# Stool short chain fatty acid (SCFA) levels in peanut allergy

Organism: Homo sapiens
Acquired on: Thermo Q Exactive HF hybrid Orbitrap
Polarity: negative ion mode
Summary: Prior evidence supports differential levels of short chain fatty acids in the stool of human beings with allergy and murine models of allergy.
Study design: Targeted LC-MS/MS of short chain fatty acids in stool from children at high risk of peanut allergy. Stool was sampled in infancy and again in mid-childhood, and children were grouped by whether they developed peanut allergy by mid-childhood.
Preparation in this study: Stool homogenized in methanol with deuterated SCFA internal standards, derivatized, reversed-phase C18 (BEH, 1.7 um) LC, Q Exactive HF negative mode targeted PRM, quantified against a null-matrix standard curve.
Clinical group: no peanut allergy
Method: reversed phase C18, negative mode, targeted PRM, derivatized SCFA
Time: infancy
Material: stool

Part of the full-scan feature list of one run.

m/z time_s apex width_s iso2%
168.9054 291 1.0e4 3 -
226.9112 291 7.1e3 11 -
417.1887 291 7.1e3 3 -
182.9454 291 6.9e3 22 -
365.8151 291 5.7e3 2 -
366.8880 291 1.1e4 35 -
359.8531 291 6.1e3 6 -
200.9403 291 5.9e3 6 -
226.9696 291 5.9e3 4 -
199.0972 291 5.8e3 4 -
344.8672 291 5.7e3 3 -
278.8536 291 5.6e3 3 -
318.8914 291 5.2e3 2 -
320.9041 292 1.7e4 94 -
199.8991 292 1.6e4 3 -
310.8581 292 1.0e4 57 -
166.9427 292 8.1e3 31 -
259.9164 292 7.4e3 6 -
309.9818 292 7.0e3 25 -
174.9142 292 2.4e4 8 -
355.8938 292 9.0e3 20 -
339.9118 292 8.5e3 5 -
303.9503 292 7.8e3 8 -
226.9005 292 7.3e3 4 -
213.9036 292 6.9e3 4 -
171.9858 292 6.6e3 8 -
164.8949 292 6.5e3 3 -
178.9936 292 5.9e3 8 -
378.8458 292 5.8e3 7 -
194.9664 292 5.0e3 2 -
363.8905 292 7.6e3 2 -
168.9054 292 7.4e3 2 -
193.9263 292 7.4e3 35 -
201.8948 292 5.3e3 2 -
196.9435 293 8.4e3 75 -
186.9335 293 7.7e3 5 -
181.9466 293 6.8e3 23 -
411.8818 293 5.8e3 2 -
235.8615 293 1.9e4 8 -
180.8126 293 7.4e3 2 -
174.9333 293 7.1e3 45 -
489.8718 293 6.5e3 7 -
171.9404 293 6.5e3 6 -
298.9092 293 5.4e3 6 -
155.8734 293 4.9e3 5 -
174.9976 293 2.0e4 2 -
403.8791 293 1.6e4 28 -
438.8570 293 6.2e3 4 -
308.8989 293 5.8e3 6 -
278.9714 293 5.5e3 5 -
183.0270 293 5.5e3 5 -
215.9264 293 5.4e3 3 -
209.9290 293 4.9e3 3 -
235.9916 293 1.9e4 2 -
190.9746 293 6.7e3 2 -
222.9061 293 5.0e3 4 -
199.8991 294 1.5e4 2 -
207.9839 294 8.6e3 4 -
384.8755 294 5.4e3 8 -
337.1160 295 1.7e4 3 -
353.8568 295 7.0e3 3 -
160.9616 295 6.3e3 7 -
323.9387 295 5.9e3 7 -
226.8994 295 5.6e3 3 -
185.0427 295 7.2e3 19 -
213.8875 295 6.5e3 5 -
219.8453 295 5.5e3 3 -
178.9038 295 5.2e3 5 -
168.8357 295 5.0e3 1 -
168.9054 296 1.0e4 3 -
401.8828 296 6.6e3 2 -
332.9226 296 6.9e3 6 -
199.0021 296 6.4e3 16 -
192.9232 296 5.8e3 3 -
394.8424 296 5.0e3 1 -
287.9191 296 4.9e3 3 -
187.9341 296 7.8e3 9 -
242.8764 296 6.0e3 8 -
226.9006 296 6.0e3 6 -
200.9192 296 5.9e3 3 -
411.8555 296 5.4e3 2 -
234.7615 297 9.7e3 26 -
366.9313 297 6.9e3 7 -
161.8934 297 6.2e3 3 -
301.8784 297 5.5e3 4 -
345.8647 297 5.0e3 2 -
458.8626 297 5.0e3 3 -
215.9264 297 6.2e3 12 -
199.8989 297 1.4e4 2 -
339.9114 297 8.4e3 3 -
155.0342 297 5.3e3 2 -
158.0145 297 5.5e3 5 -
186.9335 298 6.6e3 15 -
344.9796 298 6.2e3 11 -
210.9294 298 6.0e3 1 -
241.9107 298 5.7e3 3 -
332.8605 298 4.8e3 7 -
300.9323 298 1.0e4 75 -
186.1131 298 5.4e3 3 -
240.9030 298 6.6e3 2 -
